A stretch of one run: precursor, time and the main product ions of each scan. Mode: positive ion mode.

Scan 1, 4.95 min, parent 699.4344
102.0671[8];
141.0981[7];
171.0496[7];
232.1113[8];
243.1114[7];
250.0852[6];
268.1365[7];
351.4035[7];
353.2263[10];
367.2099[18];
369.1915[100];
370.1930[43];
371.1938[8];
375.1993[9];
387.1997[63];
388.2059[8];
389.1150[7];
398.7538[7];
443.0332[7];
451.2934[7];
517.1466[7];
699.4429[20]

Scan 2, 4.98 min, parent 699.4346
101.0755[11];
136.0694[13];
184.0754[14];
195.0608[13];
221.0764[12];
228.2242[13];
247.0799[12];
311.0819[14];
333.0840[11];
367.2065[15];
369.1942[100];
370.1971[19];
385.8795[13];
387.2065[36];
388.2050[18];
389.2133[12];
510.2451[12];
560.2724[11];
566.1626[11];
664.4183[13];
678.9520[13];
699.4404[36]

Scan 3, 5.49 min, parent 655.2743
175.0326[5];
202.9944[5];
244.1731[4];
260.8692[4];
314.8237[5];
341.0107[5];
355.7402[5];
370.0503[5];
375.2308[5];
378.8012[5];
397.2219[4];
409.1624[7];
416.8910[6];
423.0097[5];
425.1467[4];
533.5684[6];
543.2318[4];
571.0023[5];
584.7072[5];
585.1639[4];
616.3646[6];
655.2772[100]

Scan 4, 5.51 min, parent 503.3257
46.0337[4];
73.8746[5];
109.0986[4];
141.0936[5];
159.0643[5];
160.0760[4];
184.1319[5];
186.0928[4];
234.8667[4];
242.1498[7];
244.1684[100];
244.2133[5];
245.1716[24];
259.9997[4];
260.1619[95];
261.1649[18];
293.1065[5];
294.1932[5];
326.1435[4];
336.1310[4];
350.0786[4];
448.2416[5]

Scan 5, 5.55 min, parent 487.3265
86.0889[9];
102.0672[12];
103.1157[12];
119.0812[9];
121.0645[11];
132.9866[12];
165.0813[9];
171.0004[10];
202.1031[9];
216.1385[9];
220.1285[9];
243.1365[10];
244.1672[100];
245.1659[12];
249.0161[10];
250.9886[11];
253.0999[11];
346.9982[9];
368.1863[9];
413.2943[11];
427.1326[12];
431.3046[10]

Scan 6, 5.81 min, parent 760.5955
123.1172[13];
129.0975[12];
174.0843[13];
184.0719[100];
185.0789[13];
186.0739[14];
291.1853[13];
371.1637[15];
387.1494[14];
397.1759[12];
399.0838[12];
401.2033[12];
415.1958[13];
421.0043[11];
443.2011[13];
471.1663[15];
483.8810[18];
508.0782[13];
535.2316[11];
602.1494[11];
636.1782[12];
697.9789[11]

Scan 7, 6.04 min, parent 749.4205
82.8714[5];
119.0803[7];
120.0900[5];
173.1284[4];
184.0728[5];
205.1072[4];
216.0656[5];
288.9659[5];
289.7538[5];
311.0995[5];
312.2999[5];
335.2180[8];
336.2203[4];
337.2000[5];
416.2095[4];
437.1917[100];
437.2608[5];
438.1940[16];
439.1974[10];
571.1592[5];
605.5483[9];
747.5192[5]

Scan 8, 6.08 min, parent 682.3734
268.1674[42];
269.1687[10];
270.1825[100];
271.1464[2];
271.1866[16];
437.1907[8];
438.1964[5]

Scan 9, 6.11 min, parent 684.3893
268.1675[11];
270.1834[100];
271.1862[25];
272.1887[3]

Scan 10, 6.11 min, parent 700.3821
106.0806[3];
119.0812[2];
129.0524[2];
130.9655[2];
135.0741[3];
184.0702[12];
202.0947[2];
240.1454[3];
240.2686[2];
241.7376[2];
269.3004[2];
284.1996[8];
286.1779[100];
287.1809[18];
288.2460[2];
349.1941[2];
436.1404[2];
437.1920[5]

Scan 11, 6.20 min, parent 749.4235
114.9629[4];
136.0088[5];
184.0693[7];
185.0717[7];
186.0627[4];
200.1378[4];
257.1224[4];
289.1985[4];
299.2530[14];
335.2891[4];
356.1257[4];
357.1732[4];
361.3707[4];
415.2145[5];
436.2100[5];
437.1899[100];
437.2894[5];
438.1938[29];
474.2472[4];
576.9973[4];
605.5505[4];
640.3558[4]

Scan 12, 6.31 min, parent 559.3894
101.0777[4];
102.8542[3];
135.0766[4];
178.8486[4];
270.1834[22];
271.1887[6];
272.1996[100];
273.2027[22];
285.2342[3];
288.1954[81];
289.0812[3];
289.1969[28];
289.2807[4];
290.1996[5];
291.2043[3];
292.1652[7];
294.1768[3];
327.1790[3];
401.2122[4];
420.1288[3];
420.2144[5];
519.1575[3]

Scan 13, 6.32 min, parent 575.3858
81.0681[13];
122.0896[12];
125.0974[13];
159.0612[17];
169.0980[14];
177.0612[18];
191.1880[15];
201.2002[17];
204.0582[12];
210.9623[13];
288.1958[100];
289.2039[29];
290.8517[15];
306.1479[13];
359.1986[13];
398.8386[13];
417.1776[17];
419.2181[18];
445.4272[13];
478.3140[15];
484.2845[13];
485.2518[15]

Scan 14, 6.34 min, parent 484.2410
123.1153[9];
142.9369[11];
163.0370[11];
167.9766[25];
185.9864[23];
209.0063[10];
214.9919[9];
216.0074[9];
241.0986[12];
272.2218[12];
284.6872[13];
290.8007[11];
294.1903[8];
299.2552[13];
311.2651[10];
361.7045[9];
423.1901[100];
423.2556[8];
424.1867[27];
426.7514[10];
455.2053[9];
484.2372[13]

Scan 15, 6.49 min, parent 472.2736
69.9221[11];
86.0448[13];
98.9815[21];
109.0973[10];
118.0769[10];
155.0072[17];
156.9346[12];
179.1143[14];
186.0524[11];
214.9159[11];
244.1826[11];
244.2260[11];
250.0166[10];
255.2268[12];
260.9785[12];
264.1934[13];
299.2538[100];
299.2993[15];
300.2595[32];
302.0190[11];
311.2504[11];
415.1639[11]

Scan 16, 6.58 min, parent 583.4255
132.0985[9];
184.0752[8];
185.0799[8];
202.0465[8];
204.0549[9];
216.9194[8];
284.2018[48];
285.1961[12];
286.2156[74];
287.2147[11];
298.2144[100];
299.2177[30];
301.1693[8];
301.2210[8];
313.2705[8];
315.2256[8];
351.1356[8];
400.9564[8];
414.2646[10];
441.2780[10];
528.1907[9];
541.0419[8]

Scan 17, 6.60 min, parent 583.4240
65.0799[12];
158.0595[15];
267.1415[12];
284.2027[20];
286.2113[60];
286.3088[13];
287.2129[24];
287.2556[13];
288.2125[12];
298.2129[100];
298.2631[12];
299.2158[19];
300.2247[12];
301.1727[14];
307.1984[14];
314.2910[12];
337.2069[14];
426.1797[12];
437.1992[14];
456.3161[12];
482.2292[12];
493.3148[12]

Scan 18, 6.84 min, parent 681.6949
86.0936[9];
89.9418[8];
211.2013[10];
244.0670[8];
282.2798[8];
324.3193[14];
326.9873[7];
327.3376[18];
329.1657[8];
341.3491[100];
342.2387[15];
342.3482[12];
343.3471[13];
344.2574[8];
353.3459[41];
354.3616[10];
358.1432[9];
515.1547[15];
525.2703[10];
529.0220[9];
537.4767[13];
541.2264[8]

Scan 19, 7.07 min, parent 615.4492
87.0377[9];
97.1019[12];
118.0810[8];
121.1093[11];
216.1120[10];
217.1127[9];
220.9816[9];
223.1589[9];
242.2692[11];
298.2177[9];
300.2276[100];
301.2295[13];
312.2361[10];
316.2242[71];
317.2296[9];
318.2362[8];
319.2442[8];
322.2105[9];
339.0089[9];
404.9307[10];
462.2548[8];
613.3251[9]

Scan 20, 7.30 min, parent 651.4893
95.0869[8];
149.1244[6];
150.0946[6];
184.0689[13];
193.1549[9];
234.9943[6];
247.8017[8];
253.9067[7];
282.7040[7];
324.2287[27];
324.2646[7];
325.2299[11];
326.2441[100];
327.0052[6];
327.2476[18];
327.2929[7];
387.0902[7];
391.3179[6];
473.0316[6];
477.2825[7];
493.1378[6];
509.4361[7]

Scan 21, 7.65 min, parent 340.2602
86.0963[13];
100.0726[14];
155.9770[12];
159.0653[24];
160.0770[25];
172.0716[100];
172.1017[21];
173.0802[22];
174.0737[13];
184.0732[18];
186.0885[43];
195.0329[15];
198.0930[12];
199.0903[12];
200.1071[17];
213.0719[13];
226.1953[15];
228.1358[22];
242.1393[12];
270.1849[12];
338.2485[24];
340.2631[83]

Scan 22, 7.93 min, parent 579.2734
120.0855[11];
128.0628[9];
177.0475[11];
184.0665[10];
194.1205[10];
213.0225[11];
237.9997[10];
255.0898[8];
259.2244[11];
275.0854[8];
282.2298[8];
311.1412[8];
343.2201[9];
387.1884[8];
559.2865[7];
561.2512[8];
561.3099[7];
562.2626[14];
562.3560[8];
572.0900[10];
576.4536[8];
579.2684[100]

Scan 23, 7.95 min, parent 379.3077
90.0136[9];
125.0016[9];
126.0038[8];
136.9240[8];
145.1029[10];
182.0795[19];
183.0837[22];
184.0669[9];
186.0902[9];
187.0868[8];
195.0873[8];
203.1842[11];
232.1389[7];
264.2691[14];
265.1667[9];
293.1951[8];
319.2008[9];
322.2529[8];
336.2806[7];
355.2716[9];
358.3056[9];
379.3109[100]

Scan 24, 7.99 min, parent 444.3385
132.0392[55];
135.0047[64];
144.0918[73];
165.1938[51];
180.9574[69];
185.0747[91];
228.9545[49];
255.1345[78];
261.1486[57];
266.2847[46];
267.2036[57];
294.7664[54];
300.1389[64];
314.2032[60];
317.1949[35];
323.2422[38];
354.0100[62];
371.1907[30];
402.1359[30];
419.2403[31];
441.3034[80];
444.3366[100]

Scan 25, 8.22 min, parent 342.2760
84.0735[11];
123.9764[7];
133.0343[7];
156.0759[5];
159.0663[33];
159.1155[8];
161.0800[11];
172.0746[41];
186.0828[9];
191.0826[11];
214.1202[6];
229.1523[14];
240.2339[7];
244.0294[5];
256.1703[7];
264.2731[9];
328.1165[9];
342.2778[100]

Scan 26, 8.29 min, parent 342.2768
72.8887[7];
98.9839[9];
104.1039[10];
113.9381[8];
119.0813[10];
120.0791[10];
128.1147[12];
136.0694[12];
142.0351[9];
147.0853[10];
159.0643[47];
160.0692[7];
172.0746[43];
173.0709[8];
177.0054[8];
180.1081[9];
186.0857[8];
214.1331[8];
228.1372[12];
242.1799[8];
339.7565[10];
342.2775[100]

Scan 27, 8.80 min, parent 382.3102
72.9633[4];
97.0961[4];
100.0760[9];
124.9983[4];
156.0788[5];
159.0649[31];
172.0727[20];
173.0744[7];
178.0488[7];
184.0712[11];
186.0884[5];
187.0948[5];
201.1085[4];
214.1189[5];
228.1422[5];
256.1779[4];
268.2537[4];
299.2164[4];
338.1896[4];
374.2646[4];
380.2976[5];
382.3095[100]

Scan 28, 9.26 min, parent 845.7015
100.0328[7];
104.1037[5];
124.9970[6];
146.9766[5];
184.0266[7];
184.0709[100];
239.1971[5];
283.0251[6];
320.0118[5];
357.1170[5];
493.1513[5];
656.5649[5];
661.6196[12];
662.6146[10];
672.5019[5];
690.6346[5];
780.5063[6];
782.5575[7];
783.5659[5];
784.5799[6];
786.7667[5];
842.6743[7]

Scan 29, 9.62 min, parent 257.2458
98.1353[11];
104.0453[11];
106.0623[11];
107.9873[9];
119.0662[8];
133.0456[9];
144.0824[10];
145.0504[8];
146.0573[22];
146.0914[10];
147.0679[17];
152.9213[10];
157.0667[10];
175.0603[100];
175.0880[22];
184.0810[11];
185.0776[8];
186.0535[11];
187.0299[8];
188.0652[23];
189.0797[11];
190.0845[8]

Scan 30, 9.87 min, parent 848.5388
86.0929[13];
141.1223[12];
146.9822[12];
161.0860[11];
184.0705[100];
185.0735[32];
185.1590[18];
237.2558[11];
268.0139[10];
275.9772[16];
310.2697[10];
370.3304[12];
565.3931[13];
661.5176[11];
662.6055[15];
721.4785[46];
723.4927[24];
780.5533[44];
781.5528[20];
782.5580[21];
783.5913[19];
784.5897[11]

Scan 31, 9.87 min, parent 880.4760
101.0697[12];
117.0876[12];
132.1035[11];
146.9868[13];
184.0736[18];
205.2300[11];
248.9557[12];
283.9918[11];
284.0371[12];
303.9836[14];
305.9791[100];
306.0251[12];
306.9727[14];
384.0004[11];
453.3330[11];
564.2970[11];
577.5128[17];
603.5399[18];
675.7044[11];
756.5647[11];
839.1293[11];
860.5093[11]

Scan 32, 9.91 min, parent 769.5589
87.0378[7];
89.0617[7];
146.9815[9];
164.0057[7];
184.0703[100];
575.5043[6];
597.4736[8];
603.5422[8];
625.5270[8];
627.5362[47];
628.5347[18];
629.5456[24];
631.5760[7];
721.4752[6];
723.4915[13];
755.5942[7];
758.5621[23];
759.5690[11];
760.5806[28];
766.5380[24];
767.5662[10];
769.5644[21]

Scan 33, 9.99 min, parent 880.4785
86.0928[14];
109.0995[13];
144.0729[14];
146.9867[16];
184.0691[21];
204.9082[12];
233.0732[16];
238.0463[13];
269.0098[32];
283.9994[27];
303.9778[24];
305.9798[100];
306.9720[27];
321.2480[14];
564.2448[12];
587.4788[12];
603.5324[13];
605.5590[12];
758.5591[14];
783.5663[12];
791.3314[14];
841.4973[13]

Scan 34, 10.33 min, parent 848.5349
123.1128[16];
146.9791[19];
148.9839[18];
184.0683[77];
315.0246[19];
597.4815[32];
605.5298[16];
662.6666[17];
721.4883[46];
721.5544[23];
722.4819[18];
722.5590[16];
723.5132[22];
780.5464[100];
781.5500[26];
782.5697[32];
783.5746[19];
788.5527[20];
808.0083[24];
845.8027[16];
846.5790[21];
846.7024[16]

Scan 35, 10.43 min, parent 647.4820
82.0661[16];
103.1223[15];
111.1101[13];
112.1161[16];
124.0852[13];
135.1201[14];
184.0670[14];
209.1880[21];
223.2065[15];
225.1262[15];
251.0388[14];
259.7271[14];
264.2641[35];
285.2435[13];
294.2305[13];
335.2812[14];
368.3882[13];
507.4351[40];
509.4357[16];
645.4522[16];
645.5955[21];
647.4880[100]

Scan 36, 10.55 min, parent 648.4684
107.0781[30];
107.9625[27];
121.1030[30];
122.1071[44];
155.1789[27];
179.0771[35];
182.0932[27];
228.7894[42];
262.2513[32];
264.2693[100];
265.2757[54];
278.2702[27];
282.2809[32];
283.2265[39];
336.2117[37];
377.2131[34];
490.4941[26];
507.4386[44];
508.4470[53];
632.6286[62];
633.5396[28];
645.5142[28]

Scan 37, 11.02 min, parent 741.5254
81.0681[12];
86.0947[16];
95.0795[24];
100.0888[13];
120.9704[12];
135.0743[17];
164.0028[33];
184.0727[12];
249.2694[12];
265.0864[13];
267.2821[13];
286.9088[11];
306.2760[15];
451.3711[11];
599.5077[11];
603.5370[100];
604.5364[38];
604.6121[12];
672.6565[11];
680.4347[13];
683.5556[11];
695.4727[20]

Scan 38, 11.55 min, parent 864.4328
87.0395[18];
135.0760[20];
157.1234[18];
203.1221[22];
219.1058[18];
230.1376[15];
255.1498[14];
271.1263[14];
297.1597[18];
328.8951[19];
349.2564[17];
385.2384[14];
415.1991[17];
428.2335[14];
495.2189[15];
561.2573[25];
574.3070[15];
575.4986[17];
681.6049[20];
721.4642[15];
751.5009[18];
864.4426[100]

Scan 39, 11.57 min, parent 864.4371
91.0538[13];
119.0797[13];
120.0809[12];
133.0620[15];
185.0932[15];
229.1435[13];
260.1563[14];
291.7088[17];
428.2487[22];
429.2484[19];
431.2460[17];
473.0011[14];
493.3053[12];
542.8599[15];
576.3211[15];
595.1929[14];
620.8574[14];
725.7368[13];
808.5702[21];
819.4672[13];
819.6892[13];
864.4349[100]

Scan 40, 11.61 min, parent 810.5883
95.8538[16];
135.0086[16];
146.9778[44];
175.0315[14];
184.0708[100];
185.0753[19];
207.9963[12];
222.9709[13];
258.1425[12];
309.9276[13];
603.5300[12];
624.5211[13];
625.5101[27];
626.5201[21];
626.6243[12];
627.5316[20];
749.5005[16];
750.4957[28];
750.5038[21];
807.5574[12];
808.5723[52];
810.5895[52]

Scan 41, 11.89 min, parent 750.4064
125.0929[18];
133.0831[19];
168.0732[16];
180.1402[16];
184.0710[41];
222.0768[20];
265.2738[19];
352.1912[16];
465.2825[18];
492.2699[18];
500.9527[19];
591.3987[18];
605.5686[26];
607.5499[28];
658.9984[18];
680.4216[18];
709.3832[100];
710.3970[34];
711.3863[20];
712.3782[25];
747.4995[30];
748.4826[20]

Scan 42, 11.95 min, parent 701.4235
125.0946[9];
187.1298[14];
208.1125[11];
227.2006[8];
242.2750[9];
359.0124[8];
383.2548[9];
399.1544[9];
476.3358[8];
559.4689[9];
568.3321[11];
573.6353[8];
576.5672[9];
617.9974[10];
625.3877[8];
641.4524[8];
645.3647[100];
645.4764[10];
646.3754[45];
647.3715[14];
697.1952[9];
698.9021[9]

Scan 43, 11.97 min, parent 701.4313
133.0798[7];
228.1650[9];
234.0185[8];
265.2519[9];
304.1865[7];
304.9775[8];
356.0565[8];
436.3703[7];
442.2076[8];
457.2785[7];
569.3185[7];
588.0212[7];
604.5398[9];
625.4216[11];
632.4760[10];
645.3699[100];
645.5513[9];
646.3736[69];
647.3725[20];
650.0544[7];
698.5704[9];
699.6404[8]

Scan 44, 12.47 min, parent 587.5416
87.9808[10];
149.0957[9];
158.9633[10];
158.9808[9];
188.1025[12];
195.0554[12];
195.1387[9];
227.0576[8];
288.9221[9];
348.3256[11];
363.3166[12];
369.0378[9];
374.3074[10];
418.2602[12];
442.1895[9];
447.3167[10];
526.5115[11];
547.4472[9];
585.5432[9];
585.5923[9];
585.6260[15];
587.5446[100]

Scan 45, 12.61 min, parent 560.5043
175.0333[12];
190.0193[10];
190.9357[19];
216.9235[11];
222.9761[11];
226.9536[12];
230.0366[11];
256.9137[19];
276.7444[16];
280.2544[12];
283.0233[11];
292.1999[12];
301.2087[16];
332.9982[14];
337.0991[15];
337.3291[13];
348.7722[13];
352.9837[12];
368.9818[10];
532.3682[12];
557.5795[14];
560.5059[100]

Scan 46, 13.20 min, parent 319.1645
137.1053[10];
175.0585[9];
175.0900[8];
184.0831[8];
197.0701[9];
203.1158[8];
212.1035[8];
213.1112[51];
216.2258[10];
221.0907[9];
223.1142[9];
234.1296[8];
235.0918[8];
237.1075[27];
238.1022[14];
238.1387[9];
242.1545[8];
262.0999[8];
264.9299[8];
278.1348[17];
302.1391[8];
319.1648[100]

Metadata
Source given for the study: Homo sapiens
Mass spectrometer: maXis
Preparation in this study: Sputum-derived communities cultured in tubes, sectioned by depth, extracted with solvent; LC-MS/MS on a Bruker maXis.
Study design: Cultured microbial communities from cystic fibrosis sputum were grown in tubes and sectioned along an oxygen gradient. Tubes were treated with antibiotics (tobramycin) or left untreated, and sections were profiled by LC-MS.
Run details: material: sputum culture section
Title: 3D WinCF Tubes
